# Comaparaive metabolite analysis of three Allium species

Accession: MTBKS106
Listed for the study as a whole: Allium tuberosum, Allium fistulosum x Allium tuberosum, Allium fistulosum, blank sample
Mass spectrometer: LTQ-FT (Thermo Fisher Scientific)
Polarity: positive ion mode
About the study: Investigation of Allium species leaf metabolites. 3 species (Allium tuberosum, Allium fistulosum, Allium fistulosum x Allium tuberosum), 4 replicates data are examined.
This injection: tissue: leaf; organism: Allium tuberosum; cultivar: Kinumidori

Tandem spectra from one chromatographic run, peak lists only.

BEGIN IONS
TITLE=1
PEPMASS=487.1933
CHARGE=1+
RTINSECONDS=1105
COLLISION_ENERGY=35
207.178 30
263.206 49
325.205 999
398.230 24
399.033 36
423.003 27
441.054 175
455.688 34
458.903 22
468.988 174
471.067 21
471.929 41
472.956 30
END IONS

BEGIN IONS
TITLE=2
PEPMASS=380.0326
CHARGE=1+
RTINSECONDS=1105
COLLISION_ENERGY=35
311.941 999
END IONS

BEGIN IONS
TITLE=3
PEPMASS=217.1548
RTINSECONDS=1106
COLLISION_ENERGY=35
71.103 22
88.149 359
171.139 88
200.117 999
END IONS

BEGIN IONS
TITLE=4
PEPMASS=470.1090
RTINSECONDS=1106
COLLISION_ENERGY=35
177.122 102
211.135 54
251.062 683
283.112 41
305.960 183
339.056 25
340.914 812
380.061 999
394.963 88
412.054 30
452.223 51
END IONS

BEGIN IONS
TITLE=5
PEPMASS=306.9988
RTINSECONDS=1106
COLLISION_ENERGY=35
130.154 50
187.149 42
191.092 168
242.780 22
260.263 24
261.245 80
262.211 23
263.084 35
265.315 88
265.981 999
279.075 31
283.728 70
289.134 95
297.800 39
END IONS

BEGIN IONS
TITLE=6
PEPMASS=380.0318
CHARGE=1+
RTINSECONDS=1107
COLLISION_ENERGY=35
310.036 21
311.859 999
END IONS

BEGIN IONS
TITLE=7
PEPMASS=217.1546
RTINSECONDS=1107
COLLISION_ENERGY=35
88.188 326
171.129 86
200.162 999
END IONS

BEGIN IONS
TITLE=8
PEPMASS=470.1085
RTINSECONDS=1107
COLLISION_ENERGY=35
177.158 72
211.007 51
251.144 720
283.105 29
306.055 125
339.136 25
340.893 820
380.030 999
394.952 78
396.152 24
412.180 23
451.951 63
END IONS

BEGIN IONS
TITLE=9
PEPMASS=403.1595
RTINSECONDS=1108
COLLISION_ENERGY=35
147.139 62
213.080 115
222.953 49
230.980 159
236.234 46
242.243 104
267.841 65
271.077 96
275.062 52
279.132 54
285.304 69
289.131 433
304.144 62
315.118 152
328.904 149
329.916 61
357.259 163
359.041 506
359.996 146
371.119 205
373.266 201
375.059 214
377.796 141
385.113 999
386.943 56
387.949 142
392.777 75
394.247 191
END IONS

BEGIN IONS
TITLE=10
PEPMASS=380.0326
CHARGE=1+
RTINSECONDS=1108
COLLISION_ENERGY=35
310.159 51
311.184 193
311.953 999
END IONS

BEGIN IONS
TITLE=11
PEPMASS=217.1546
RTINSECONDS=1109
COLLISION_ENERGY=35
71.114 25
88.143 355
171.183 93
200.110 999
END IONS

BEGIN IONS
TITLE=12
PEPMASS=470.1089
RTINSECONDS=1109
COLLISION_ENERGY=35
177.035 50
211.008 40
251.050 575
306.148 62
340.899 573
380.038 999
395.016 46
451.844 37
END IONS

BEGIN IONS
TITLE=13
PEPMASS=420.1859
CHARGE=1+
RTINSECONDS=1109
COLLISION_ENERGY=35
127.122 42
132.956 58
145.065 133
157.127 41
163.091 101
171.126 36
175.065 51
187.083 83
205.138 147
216.973 152
222.885 57
235.219 69
240.129 46
241.033 145
252.766 154
259.079 456
270.788 286
276.857 169
288.074 92
294.325 89
295.019 999
384.845 40
396.232 109
397.708 35
402.656 85
407.348 55
408.208 90
410.971 85
END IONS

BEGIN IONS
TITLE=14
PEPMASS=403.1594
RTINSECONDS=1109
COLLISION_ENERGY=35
119.995 188
195.055 59
239.087 116
283.142 118
286.114 95
287.243 57
288.058 74
288.965 99
297.775 178
305.338 64
312.835 77
314.852 95
316.879 100
324.178 139
324.967 130
331.234 155
345.036 85
346.421 262
357.238 209
359.264 176
372.119 70
375.226 106
379.782 76
383.794 99
385.201 999
386.936 94
388.160 180
389.162 66
END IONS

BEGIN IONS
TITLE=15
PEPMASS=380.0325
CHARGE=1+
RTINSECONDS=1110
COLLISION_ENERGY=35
310.154 26
311.208 139
311.950 999
END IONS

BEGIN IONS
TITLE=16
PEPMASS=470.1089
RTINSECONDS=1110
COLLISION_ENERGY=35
177.120 53
211.086 45
251.082 646
283.133 24
306.112 83
340.990 610
380.058 999
394.950 46
411.993 21
452.036 37
END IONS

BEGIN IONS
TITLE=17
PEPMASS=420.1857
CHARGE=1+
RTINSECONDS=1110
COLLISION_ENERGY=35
127.062 26
133.068 56
145.155 120
157.123 44
160.934 37
163.008 107
187.081 40
198.997 39
205.201 128
217.024 110
222.951 63
235.080 55
241.098 105
252.771 171
258.962 484
270.843 241
276.905 169
287.983 52
295.017 999
382.398 51
384.889 26
396.288 78
397.433 35
402.234 37
402.936 28
404.013 55
408.240 66
410.848 26
END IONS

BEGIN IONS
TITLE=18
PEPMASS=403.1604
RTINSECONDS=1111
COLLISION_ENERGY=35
182.948 116
193.220 151
223.252 217
277.263 151
283.123 373
289.011 484
290.206 385
294.783 108
329.059 282
330.385 142
341.391 208
343.033 116
345.138 196
357.130 493
358.376 132
359.017 181
360.137 194
361.119 138
364.121 232
370.431 117
372.993 405
375.143 134
383.107 101
385.201 999
387.143 422
387.987 116
389.139 140
391.022 183
END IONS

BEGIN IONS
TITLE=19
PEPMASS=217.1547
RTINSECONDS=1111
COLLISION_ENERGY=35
88.121 350
171.177 78
200.124 999
END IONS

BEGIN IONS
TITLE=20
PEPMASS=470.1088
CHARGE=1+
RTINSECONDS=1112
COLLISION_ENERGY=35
177.108 93
211.111 40
251.046 654
283.021 33
306.057 142
339.023 21
340.915 694
380.083 999
394.971 49
412.040 38
452.104 40
END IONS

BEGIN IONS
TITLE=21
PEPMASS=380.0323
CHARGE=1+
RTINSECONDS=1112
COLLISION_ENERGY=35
311.882 999
END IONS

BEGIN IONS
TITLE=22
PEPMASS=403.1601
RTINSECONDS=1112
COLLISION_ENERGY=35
132.966 53
195.083 54
276.226 191
285.254 52
289.111 51
297.324 68
312.893 55
315.016 158
315.767 54
320.263 95
322.974 62
328.991 65
331.137 120
345.044 41
353.167 69
355.143 124
359.348 135
359.996 52
361.248 163
367.139 200
373.093 190
375.154 554
380.075 216
385.016 999
385.806 83
387.068 237
389.051 61
390.418 46
END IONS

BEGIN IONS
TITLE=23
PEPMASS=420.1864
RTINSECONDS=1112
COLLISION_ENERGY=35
133.037 69
145.075 137
157.122 67
163.039 138
187.201 79
198.921 96
205.162 198
217.111 137
241.236 158
252.805 224
259.068 448
270.899 352
277.089 203
288.238 204
295.079 999
364.716 109
368.335 62
374.157 153
382.448 244
396.160 495
397.356 127
398.193 61
402.312 82
402.963 58
403.719 86
406.798 202
408.092 577
411.027 229
END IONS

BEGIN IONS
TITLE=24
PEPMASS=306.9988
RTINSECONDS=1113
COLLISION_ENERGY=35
130.141 23
265.890 999
288.151 25
289.157 41
END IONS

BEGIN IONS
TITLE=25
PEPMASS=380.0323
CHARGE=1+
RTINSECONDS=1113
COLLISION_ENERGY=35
309.993 20
311.168 106
311.971 999
END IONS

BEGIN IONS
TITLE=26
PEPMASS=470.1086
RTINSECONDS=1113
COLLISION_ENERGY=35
177.048 125
211.122 47
251.083 759
283.020 50
305.978 219
339.011 23
340.919 902
380.026 999
394.952 62
411.964 46
452.143 33
END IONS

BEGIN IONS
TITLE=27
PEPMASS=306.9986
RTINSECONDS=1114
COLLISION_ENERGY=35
113.155 77
130.102 175
176.870 52
191.212 61
199.157 72
205.032 56
217.086 59
223.199 72
231.097 88
247.152 112
260.974 130
261.772 522
262.866 81
265.176 136
265.879 999
269.185 68
275.056 112
275.844 79
278.111 118
279.023 74
279.992 82
283.766 147
284.777 50
288.220 112
289.114 253
292.133 78
297.881 361
298.739 71
END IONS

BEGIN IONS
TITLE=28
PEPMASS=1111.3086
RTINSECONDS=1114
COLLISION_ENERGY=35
464.206 225
558.907 999
917.465 243
939.718 262
1052.507 859
END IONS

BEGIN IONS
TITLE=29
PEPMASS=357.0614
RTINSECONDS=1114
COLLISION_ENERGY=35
324.995 110
339.072 999
341.035 145
END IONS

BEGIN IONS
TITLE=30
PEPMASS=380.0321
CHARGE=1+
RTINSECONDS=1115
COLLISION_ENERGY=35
311.875 999
END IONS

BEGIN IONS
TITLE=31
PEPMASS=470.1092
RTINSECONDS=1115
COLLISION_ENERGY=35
177.084 150
211.035 46
251.143 698
283.054 42
306.022 189
339.041 21
340.927 879
380.044 999
395.063 67
411.978 58
452.175 61
END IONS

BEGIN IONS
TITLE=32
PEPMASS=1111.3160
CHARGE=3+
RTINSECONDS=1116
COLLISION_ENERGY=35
726.388 69
782.302 287
898.608 170
1024.599 79
1052.984 108
1082.978 367
1092.687 140
1093.414 50
1162.273 999
1165.914 179
1190.839 588
1198.567 282
1322.446 621
1323.097 232
1403.687 695
END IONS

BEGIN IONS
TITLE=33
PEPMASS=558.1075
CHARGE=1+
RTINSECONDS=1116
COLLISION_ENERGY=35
209.027 46
251.139 21
255.058 23
256.096 57
289.141 32
307.080 88
321.033 999
339.048 444
340.126 60
379.981 93
393.024 151
393.867 24
411.032 21
424.974 31
429.043 775
450.168 67
456.228 88
462.192 476
468.027 463
469.001 194
471.474 580
483.031 352
494.917 51
503.274 117
509.155 50
538.954 45
540.153 81
546.693 142
END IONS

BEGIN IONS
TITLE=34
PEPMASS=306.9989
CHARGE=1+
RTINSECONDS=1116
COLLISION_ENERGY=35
122.128 28
130.113 87
131.024 24
177.061 26
191.143 61
199.215 25
209.024 29
223.007 31
231.243 42
244.024 48
245.217 38
246.855 67
252.790 38
259.068 37
260.170 29
262.203 157
262.959 78
265.887 999
268.865 59
275.308 167
277.994 37
279.835 57
288.115 67
289.071 193
290.251 29
291.228 43
292.159 31
297.708 203
END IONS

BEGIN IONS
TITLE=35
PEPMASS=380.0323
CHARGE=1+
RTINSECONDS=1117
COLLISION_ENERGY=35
311.876 999
END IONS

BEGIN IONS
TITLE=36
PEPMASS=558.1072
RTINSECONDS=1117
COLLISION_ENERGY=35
208.940 50
256.201 40
307.154 81
321.058 999
339.045 646
340.053 87
380.199 111
392.999 182
393.982 39
424.910 62
429.019 873
450.130 85
456.332 103
462.219 647
465.381 81
468.047 570
469.048 295
471.546 651
483.015 305
499.855 92
503.276 175
509.331 59
537.355 71
540.101 88
541.221 51
543.555 45
545.979 44
546.892 198
END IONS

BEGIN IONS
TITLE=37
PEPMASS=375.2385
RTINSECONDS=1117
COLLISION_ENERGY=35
213.218 26
261.058 24
307.980 999
329.119 34
333.695 26
339.158 20
357.085 101
366.241 32
END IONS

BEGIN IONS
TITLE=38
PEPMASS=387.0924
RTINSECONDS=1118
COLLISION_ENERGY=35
177.169 116
338.883 139
340.020 124
340.975 35
343.107 87
350.245 76
351.037 620
353.250 111
354.013 658
355.346 125
355.950 360
356.801 28
357.820 32
367.079 32
368.753 733
369.801 27
370.834 137
371.944 999
373.265 52
378.198 20
END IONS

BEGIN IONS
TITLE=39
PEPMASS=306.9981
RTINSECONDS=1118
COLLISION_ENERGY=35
130.118 124
207.160 25
209.027 25
210.852 21
223.173 26
231.083 31
234.970 26
244.103 76
247.148 37
248.941 21
261.203 188
262.770 114
264.296 25
265.943 999
276.983 40
278.223 66
279.093 86
280.024 71
283.151 45
283.909 53
289.062 196
291.233 36
END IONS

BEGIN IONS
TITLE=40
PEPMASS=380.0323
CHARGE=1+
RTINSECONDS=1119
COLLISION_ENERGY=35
311.904 999
END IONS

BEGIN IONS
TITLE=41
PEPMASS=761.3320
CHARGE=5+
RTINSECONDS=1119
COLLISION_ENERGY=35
726.238 162
727.995 194
728.609 104
731.627 999
735.224 751
738.061 161
738.839 200
741.910 203
744.022 110
745.386 307
747.218 228
748.824 559
749.542 315
750.723 657
752.112 207
882.170 265
887.057 118
901.870 234
909.771 261
910.503 106
911.855 139
914.174 607
914.964 318
918.500 611
919.326 453
922.089 138
923.145 379
926.038 112
END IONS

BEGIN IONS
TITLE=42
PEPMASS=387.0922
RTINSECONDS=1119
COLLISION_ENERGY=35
177.099 146
225.213 23
338.980 105
340.027 153
341.207 28
343.214 30
350.017 40
351.003 682
353.042 53
354.045 753
355.167 99
355.911 344
357.018 52
366.989 32
368.286 129
368.917 580
370.930 177
371.967 999
373.776 56
END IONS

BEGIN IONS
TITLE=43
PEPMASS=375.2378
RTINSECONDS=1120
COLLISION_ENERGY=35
177.166 27
213.190 36
308.072 999
308.995 22
328.884 54
357.040 89
END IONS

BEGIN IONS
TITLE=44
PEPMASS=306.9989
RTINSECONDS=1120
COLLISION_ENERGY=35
130.052 73
191.124 21
261.274 102
263.052 21
265.909 999
279.024 38
279.963 32
282.832 28
288.358 38
289.168 73
END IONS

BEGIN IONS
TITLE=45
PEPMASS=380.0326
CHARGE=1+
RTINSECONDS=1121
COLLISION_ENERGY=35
311.329 150
312.012 999
END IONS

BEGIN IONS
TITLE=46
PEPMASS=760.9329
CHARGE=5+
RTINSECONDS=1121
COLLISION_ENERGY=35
726.668 137
727.943 136
728.620 121
731.665 999
735.209 789
738.149 215
741.446 119
743.757 161
745.409 168
747.254 242
748.304 186
749.011 778
750.651 461
751.434 154
752.285 172
881.976 219
886.672 179
897.415 127
902.079 192
909.297 160
910.102 156
912.833 141
914.117 427
914.789 255
918.466 646
919.272 168
923.082 464
926.036 134
END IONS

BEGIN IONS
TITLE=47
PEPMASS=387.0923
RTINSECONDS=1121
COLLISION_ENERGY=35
167.162 53
177.130 198
211.111 30
225.147 37
307.185 27
338.982 133
339.934 175
340.943 53
343.211 33
349.951 31
350.928 715
352.925 71
354.010 815
355.265 98
356.061 419
356.816 41
368.299 172
368.953 734
371.043 182
371.903 999
373.014 42
373.865 20
378.395 35
END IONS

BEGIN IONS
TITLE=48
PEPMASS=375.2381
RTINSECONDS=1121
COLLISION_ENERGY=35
164.118 34
307.988 999
357.216 26
359.026 33
END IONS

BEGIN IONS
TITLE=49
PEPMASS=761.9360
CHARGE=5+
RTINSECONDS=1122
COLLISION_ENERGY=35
725.976 102
728.134 288
731.636 996
735.046 575
735.827 220
738.916 193
740.029 126
741.304 207
743.242 123
745.483 262
747.119 220
748.981 922
750.138 295
751.073 673
752.354 421
881.953 188
886.615 139
897.666 163
902.078 267
905.244 111
908.479 115
909.788 251
914.315 718
918.770 999
919.821 190
922.642 166
923.441 304
926.122 152
END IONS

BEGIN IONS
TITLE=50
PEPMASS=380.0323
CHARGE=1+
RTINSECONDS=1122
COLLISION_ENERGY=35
311.923 999
END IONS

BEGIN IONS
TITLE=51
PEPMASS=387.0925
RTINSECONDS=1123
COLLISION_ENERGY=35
161.118 42
167.184 92
177.156 171
225.191 41
325.143 50
338.953 109
339.902 122
343.279 34
350.939 687
353.014 82
354.045 681
355.188 75
355.930 402
356.964 41
357.890 22
368.299 159
369.012 569
370.902 176
371.927 999
373.245 30
378.246 24
END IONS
